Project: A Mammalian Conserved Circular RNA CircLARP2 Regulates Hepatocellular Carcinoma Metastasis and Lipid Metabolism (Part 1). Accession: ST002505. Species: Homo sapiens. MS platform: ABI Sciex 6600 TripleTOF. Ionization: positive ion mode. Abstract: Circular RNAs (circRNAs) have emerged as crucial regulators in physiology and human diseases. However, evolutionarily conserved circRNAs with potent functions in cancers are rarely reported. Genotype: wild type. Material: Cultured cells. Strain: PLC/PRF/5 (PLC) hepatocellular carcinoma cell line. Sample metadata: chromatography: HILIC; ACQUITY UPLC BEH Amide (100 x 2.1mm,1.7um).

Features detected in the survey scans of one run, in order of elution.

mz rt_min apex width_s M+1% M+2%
918.693 13.56 1.0e7 8 61 -
672.567 13.56 4.3e6 5 52 19
640.622 13.56 2.8e6 7 59 -
814.629 13.56 2.3e6 15 58 -
695.558 13.56 2.0e6 6 48 -
844.653 13.56 1.9e6 4 - -
679.671 13.57 2.1e6 6 54 -
575.501 13.57 2.1e6 7 - -
847.681 13.59 7.6e6 8 72 -
824.688 13.59 3.9e6 9 57 -
669.542 13.60 8.0e6 9 45 13
250.252 13.60 4.4e6 11 23 -
806.685 13.61 6.3e6 8 52 12
732.588 13.61 3.0e6 9 55 -
644.632 13.61 2.6e6 9 48 -
630.578 13.63 2.0e7 7 43 9
608.596 13.63 9.2e6 8 46 -
780.586 13.63 6.4e6 10 49 -
572.576 13.63 4.6e6 7 43 -
802.573 13.63 2.4e6 8 47 -
1375.879 13.63 2.0e6 6 - -
670.609 13.64 1.9e6 13 53 -
624.628 13.67 2.3e7 7 47 10
1000.764 13.67 1.6e7 7 72 22
668.654 13.67 1.5e7 6 50 11
1022.746 13.67 1.5e7 6 59 24
830.708 13.67 1.3e7 6 58 17
642.617 13.67 9.4e6 6 43 -
658.648 13.67 8.7e6 7 50 12
836.636 13.67 7.8e6 6 54 28
982.754 13.67 7.6e6 7 74 22
600.607 13.67 4.5e6 6 47 -
682.610 13.67 4.4e6 6 42 16
617.585 13.67 2.9e6 3 - -
1618.336 13.67 2.2e6 4 91 49
651.531 13.67 2.2e6 8 51 -
1283.959 13.67 2.0e6 5 99 38
1213.826 13.67 1.9e6 6 66 -
829.720 13.67 1.8e6 5 - -
676.550 13.69 2.5e7 4 53 13
808.620 13.69 5.0e6 6 57 25
669.448 13.69 4.0e6 4 38 -
601.516 13.69 3.0e6 11 39 -
890.697 13.69 3.0e6 9 66 -
660.627 13.69 2.8e6 6 56 -
679.558 13.69 2.6e6 5 - -
772.656 13.69 2.3e6 10 52 -
1201.824 13.69 1.9e6 5 62 -
825.683 13.69 1.9e6 6 - -
637.631 13.69 1.9e6 4 - -
596.596 13.69 1.7e6 6 44 -
631.492 13.70 2.3e7 6 47 10
1208.000 13.70 4.2e6 4 71 35
1064.717 13.70 2.1e6 5 86 -
1234.015 13.70 1.9e6 5 101 43
620.596 13.70 1.9e6 7 33 -
577.516 13.71 2.2e7 6 43 -
393.226 13.71 3.2e6 6 32 -
1158.058 13.71 1.9e6 5 88 -
1132.040 13.71 1.7e6 5 - -
537.523 13.72 3.9e6 6 31 -
1250.010 13.72 2.0e6 3 78 -
564.542 13.72 1.6e6 7 - -
603.531 13.74 2.3e7 7 41 10
803.701 13.74 1.8e7 8 52 18
617.606 13.74 1.6e7 6 - -
1019.806 13.74 8.7e6 6 66 24
794.684 13.74 7.1e6 7 59 -
1012.704 13.74 5.1e6 6 67 40
282.278 13.74 4.3e6 9 18 -
262.252 13.74 3.6e6 6 - -
1058.700 13.74 2.9e6 5 - -
993.721 13.74 1.8e6 3 98 -
264.268 13.75 2.7e7 8 19 -
614.622 13.75 1.8e7 7 48 -
650.643 13.75 1.7e7 8 48 -
634.611 13.75 1.1e7 6 52 -
1174.054 13.75 3.6e6 4 92 -
787.667 13.75 2.7e6 21 - -
812.697 13.75 2.6e6 6 - -
790.666 13.75 2.3e6 6 - -
818.661 13.76 1.4e7 7 53 -
313.273 13.76 1.1e7 10 22 -
645.541 13.76 7.7e6 6 43 -
1216.063 13.76 7.4e6 4 71 27
614.572 13.76 5.3e6 7 33 -
1150.819 13.76 4.9e6 6 66 33
563.538 13.76 4.2e6 14 - -
602.621 13.76 3.5e6 7 48 -
1200.065 13.76 3.0e6 3 - -
896.708 13.78 2.6e7 8 60 21
892.674 13.78 1.0e7 10 59 -
784.620 13.78 1.0e7 12 51 -
863.695 13.78 1.0e7 8 62 -
920.707 13.78 8.0e6 11 75 -
635.499 13.78 4.2e6 6 - -
914.700 13.78 3.0e6 4 - -
646.648 13.78 2.4e6 6 - -
279.231 13.78 1.9e6 35 - -
341.304 13.80 7.2e6 8 - -
814.671 13.80 6.0e6 10 - -
874.651 13.80 3.8e6 12 - -
689.641 13.80 3.2e6 10 - -
761.620 13.80 1.6e6 5 - -
1138.814 13.81 7.1e6 8 60 -
866.660 13.81 6.0e6 14 54 -
652.657 13.81 5.0e6 6 - -
1434.215 13.81 3.9e6 9 99 -
367.320 13.81 3.7e6 9 - -
779.610 13.81 3.6e6 12 - -
840.690 13.82 1.0e7 13 - -
1685.379 13.82 4.0e6 11 89 90
876.644 13.82 2.2e6 6 - -
846.682 13.83 1.6e7 23 - -
774.598 13.83 1.9e6 9 - -
797.689 13.85 1.4e7 9 - -
1659.370 13.85 3.8e6 8 77 65
1656.400 13.85 3.2e6 7 - -
842.659 13.85 3.1e6 6 - -
226.120 13.85 3.1e6 11 - -
251.200 13.85 2.5e6 211 - -
1652.371 13.87 1.9e7 6 110 63
1652.873 13.87 1.0e7 6 212 -
835.173 13.87 8.1e6 9 - -
631.563 13.87 5.4e6 6 54 -
666.603 13.87 4.8e6 8 45 -
1234.534 13.87 4.7e6 7 - -
1649.363 13.87 1.9e6 9 196 -
894.693 13.88 1.1e7 7 48 -
1245.025 13.88 1.1e7 7 143 -
778.607 13.88 8.4e6 11 - -
339.289 13.88 7.0e6 10 - -
605.549 13.88 6.5e6 10 - -
1242.017 13.88 5.5e6 6 132 -
1641.376 13.88 4.4e6 6 217 -
899.652 13.88 3.9e6 14 - -
868.668 13.88 3.7e6 13 - -
640.585 13.88 3.5e6 12 - -
790.666 13.90 3.6e6 10 - -
1247.034 13.90 3.3e6 7 - -
810.677 13.90 2.8e6 9 50 -
1277.016 13.90 2.0e6 6 - -
1279.523 13.91 2.6e6 6 - -
1460.232 13.91 2.6e6 6 92 -
645.541 13.93 6.2e6 8 - -
838.184 13.93 2.6e6 9 - -
893.677 13.93 1.9e6 8 - -
869.668 13.93 1.9e6 4 - -
850.671 13.94 2.1e6 6 - -
900.652 13.94 1.9e6 8 - -
905.667 13.96 7.7e6 8 48 14
636.628 13.96 5.4e6 8 56 -
1172.799 13.96 5.0e6 6 58 24
604.535 13.96 2.7e6 9 - -
864.699 13.96 2.2e6 8 - -
658.609 13.96 2.0e6 5 - -
918.690 13.96 1.8e6 7 47 -
671.557 13.98 5.4e6 8 45 8
1150.817 13.98 4.2e6 8 79 36
629.547 13.98 2.7e6 6 - -
782.566 13.98 2.3e6 9 - -
1132.807 13.98 1.6e6 6 64 -
610.612 14.01 4.1e6 7 44 -
580.602 14.01 2.0e6 6 41 -
634.611 14.01 1.6e6 5 - -
814.687 14.03 2.7e6 7 - -
866.699 14.03 1.8e6 13 66 -
686.583 14.04 1.2e7 8 50 18
1010.746 14.04 5.1e6 7 60 -
646.647 14.04 3.8e6 11 - -
688.628 14.05 1.8e6 9 - -
828.646 14.07 8.9e6 7 53 19
1508.316 14.07 1.6e6 3 - -
820.700 14.08 1.5e7 6 54 15
1296.248 14.08 1.5e7 6 94 47
976.764 14.08 1.5e7 6 62 22
693.688 14.08 1.3e7 6 53 15
860.693 14.08 1.3e7 7 61 18
600.606 14.08 1.0e7 7 45 -
749.747 14.08 9.8e6 6 54 21
652.659 14.08 9.5e6 6 52 14
721.717 14.08 7.7e6 6 52 -
988.764 14.08 7.5e6 7 62 -
735.731 14.08 6.5e6 6 50 19
692.665 14.08 5.3e6 10 - -
970.754 14.08 3.9e6 8 - -
732.584 14.08 2.8e6 7 54 -
878.660 14.08 2.7e6 8 48 -
1341.306 14.08 2.0e6 6 110 50
773.656 14.08 1.7e6 5 - -
282.278 14.10 1.3e7 10 21 -
838.715 14.10 9.2e6 6 76 23
998.746 14.10 7.2e6 7 75 28
658.648 14.10 6.8e6 6 49 13
1367.912 14.10 3.4e6 6 67 36
687.627 14.10 3.0e6 9 - -
266.284 14.10 2.2e6 8 - -
1389.895 14.10 2.1e6 5 80 -
824.612 14.10 1.7e6 6 - -
1292.215 14.11 2.0e7 6 91 44
340.357 14.11 1.7e6 7 - -
802.630 14.13 1.4e7 8 47 13
1270.233 14.13 6.9e6 6 104 54
636.627 14.13 5.2e6 9 49 -
661.611 14.13 4.9e6 10 42 -
574.591 14.13 4.5e6 7 38 -
660.567 14.13 2.2e6 9 56 -
1461.318 14.13 2.0e6 4 - -
667.673 14.14 4.4e6 7 42 -
252.268 14.14 3.0e6 10 - -
723.730 14.14 2.6e6 9 46 -
586.591 14.16 2.7e7 8 49 11
1244.216 14.16 3.9e6 5 77 37
666.649 14.16 3.1e6 6 - -
852.646 14.17 2.0e7 7 54 16
1266.199 14.17 1.3e7 5 87 38
651.646 14.17 1.3e7 7 - -
843.730 14.17 4.9e6 8 52 20
711.627 14.17 4.7e6 7 57 16
602.622 14.17 4.6e6 5 48 -
772.619 14.17 3.4e6 24 - -
236.237 14.17 3.3e6 8 - -
896.650 14.17 3.3e6 10 56 28
1434.300 14.17 2.6e6 4 111 -
709.716 14.17 1.7e6 9 - -
913.816 14.17 1.7e6 7 69 -
885.785 14.17 1.7e6 7 64 -
857.754 14.18 1.8e7 7 53 14
1456.283 14.18 1.7e7 5 90 50
1624.385 14.18 1.2e7 4 106 60
904.713 14.18 4.9e6 9 58 -
674.643 14.18 2.7e6 9 54 -
856.737 14.18 2.6e6 6 - -
368.388 14.18 1.8e6 9 - -
922.723 14.18 1.8e6 9 62 -
850.652 14.20 1.5e7 9 56 -
656.632 14.20 9.9e6 8 45 -
918.630 14.21 1.6e6 7 - -
902.663 14.23 1.8e6 10 56 -
696.625 14.23 1.7e6 13 42 -
854.698 14.24 1.5e7 8 48 -
884.708 14.24 1.3e7 8 50 17
1482.298 14.24 1.1e7 11 97 48
988.764 14.24 7.9e6 6 75 23
646.648 14.24 5.4e6 6 42 -
970.753 14.24 5.0e6 6 60 25
880.713 14.24 4.8e6 8 48 17
832.676 14.24 2.0e6 10 61 -
975.756 14.24 1.6e6 12 - -
828.682 14.26 2.0e7 16 - -
839.695 14.26 1.8e7 6 48 -
1010.746 14.26 5.5e6 5 69 28
693.686 14.26 4.4e6 6 - -
802.667 14.26 4.1e6 11 44 -
280.263 14.26 2.6e6 6 20 -
1318.231 14.27 2.1e7 5 103 50
262.252 14.27 2.1e7 6 20 -
686.583 14.27 9.9e6 7 45 16
692.665 14.27 6.1e6 6 - -
600.606 14.27 3.8e6 5 50 -
749.747 14.27 3.7e6 5 46 -
694.691 14.27 3.3e6 4 - -
1296.248 14.27 3.0e6 4 81 -
654.639 14.27 2.9e6 5 36 -
721.717 14.27 2.5e6 6 - -
907.686 14.27 2.4e6 6 43 -
735.732 14.27 2.2e6 5 72 -
876.680 14.27 1.8e6 11 52 -
906.258 14.32 6.1e6 8 92 81
851.698 14.35 1.3e7 9 53 16
858.692 14.35 5.3e6 21 55 -
685.574 14.35 1.9e6 7 - -
919.686 14.35 1.8e6 9 50 -
490.498 14.39 1.8e6 7 35 -
1186.815 14.42 1.0e7 7 66 27
1164.833 14.42 7.7e6 7 69 29
856.713 14.42 5.2e6 12 56 -
660.664 14.42 2.8e6 7 53 11
1146.822 14.42 2.2e6 7 69 26
672.625 14.44 2.5e7 7 47 11
688.599 14.44 2.4e6 7 44 16
804.682 14.46 1.4e7 11 52 15
826.665 14.46 2.4e6 11 55 -
1000.771 14.46 2.1e6 9 66 -
308.294 14.46 1.9e6 10 21 -
848.693 14.49 2.6e7 7 56 17
808.701 14.49 9.0e6 7 54 16
826.711 14.49 6.7e6 6 48 -
864.667 14.49 2.2e6 7 60 27
906.730 14.49 1.7e6 15 70 22
830.697 14.50 2.3e7 11 51 15
646.610 14.50 1.4e7 7 45 -
652.656 14.50 8.6e6 10 43 10
814.714 14.50 7.5e6 7 - -
606.617 14.50 6.6e6 7 44 13
634.647 14.50 2.8e6 8 48 -
880.714 14.50 2.7e6 14 62 -
836.694 14.52 2.3e7 7 56 17
852.676 14.52 3.8e6 10 64 -
946.725 14.52 1.9e6 9 68 -
684.626 14.59 2.0e7 6 50 12
662.644 14.59 1.0e7 7 47 12
668.654 14.59 7.2e6 6 48 10
690.636 14.59 3.8e6 7 51 -
700.599 14.59 2.3e6 6 49 16
626.622 14.59 2.2e6 5 47 -
264.268 14.64 1.1e7 7 18 -
674.583 14.64 7.4e6 8 47 18
786.636 14.64 4.9e6 10 45 -
646.646 14.64 4.6e6 17 50 12
800.688 14.64 3.5e6 16 59 -
680.665 14.64 3.3e6 8 - -
737.748 14.64 2.5e6 8 42 -
681.686 14.64 2.1e6 8 58 14
588.607 14.64 2.0e6 8 45 -
848.694 14.66 2.0e7 9 59 -
600.607 14.66 1.7e7 7 47 10
1294.231 14.66 1.0e7 6 97 45
808.701 14.66 8.9e6 7 55 18
826.711 14.66 7.1e6 7 53 14
250.252 14.67 3.3e6 7 20 -
864.668 14.67 1.6e6 9 58 -
1024.762 14.69 1.2e7 7 65 21
1002.780 14.69 9.7e6 9 65 24
984.770 14.69 5.1e6 8 57 23
660.664 14.69 4.9e6 8 53 -
920.706 14.74 4.8e6 10 59 -
624.628 14.74 4.1e6 8 48 -
605.547 14.77 1.8e7 8 43 -
846.693 14.77 1.4e7 10 54 -
662.644 14.77 2.4e6 8 63 -
868.675 14.77 2.0e6 10 51 -
607.565 14.79 2.2e7 7 45 10
341.304 14.79 7.8e6 7 22 -
663.531 14.79 7.8e6 8 42 16
1230.116 14.79 5.1e6 7 92 44
313.273 14.79 3.8e6 11 22 -
565.554 14.79 2.6e6 6 42 -
670.634 14.79 2.6e6 6 43 -
715.541 14.79 1.8e6 6 49 -
1272.126 14.80 7.3e6 8 87 41
642.602 14.80 3.9e6 6 52 -
894.690 14.82 9.8e6 11 58 18
699.589 14.84 1.4e7 8 47 13
865.712 14.84 1.0e7 10 55 14
673.573 14.84 8.3e6 14 - -
659.594 14.84 2.8e6 5 46 11
694.633 14.84 2.5e6 7 49 -
922.721 14.84 2.2e6 11 64 -
339.289 14.84 2.2e6 14 18 -
962.679 14.84 1.8e6 11 59 27
631.563 14.85 4.7e6 16 46 -
752.690 14.87 2.5e6 7 57 19
715.565 14.87 1.7e6 6 55 20
726.675 14.87 1.7e6 7 55 16
482.953 14.88 5.3e6 7 66 -
939.788 14.88 3.3e6 9 60 21
964.899 14.88 1.8e6 8 68 20
725.604 14.92 2.3e6 9 46 17
657.579 14.94 2.6e6 9 45 -
656.630 14.96 4.9e6 7 46 -
288.921 14.96 2.2e6 48 - -
689.582 14.96 2.1e6 5 50 -
385.346 14.97 1.8e6 6 38 -
268.299 14.97 1.8e6 7 23 -
620.633 14.99 2.6e6 8 50 9
608.633 15.01 1.4e7 7 45 10
638.643 15.01 8.1e6 7 45 -
980.277 15.01 3.7e6 7 92 86
660.625 15.01 3.6e6 7 43 -
698.641 15.04 1.9e7 6 49 13
714.615 15.04 1.8e6 5 47 -
676.659 15.06 1.1e7 7 50 14
640.637 15.06 2.6e6 7 43 -
830.661 15.07 1.3e7 7 53 18
689.643 15.07 5.1e6 6 55 13
852.644 15.07 4.0e6 6 46 -
1348.278 15.07 3.7e6 4 109 44
874.624 15.07 2.0e6 6 - -
292.299 15.07 2.0e6 9 25 -
878.686 15.07 1.8e6 10 57 64
822.716 15.11 2.1e7 7 50 19
840.727 15.11 1.4e7 7 58 20
661.667 15.12 5.4e6 8 26 -
1345.338 15.12 3.8e6 6 80 50
1300.280 15.14 2.1e7 7 96 49
688.599 15.14 1.5e7 10 46 15
282.279 15.14 1.3e7 9 20 -
602.622 15.14 1.2e7 7 57 9
695.704 15.14 9.8e6 9 57 14
368.388 15.14 3.8e6 7 30 -
252.268 15.14 3.6e6 7 15 -
734.596 15.14 3.4e6 8 59 15
718.615 15.14 1.9e6 9 61 -
802.582 15.14 1.9e6 10 48 -
771.543 15.14 1.6e6 9 40 -
751.763 15.16 1.3e7 8 48 11
723.732 15.16 1.1e7 7 35 12
737.748 15.16 8.7e6 8 45 18
694.681 15.16 7.0e6 11 - -
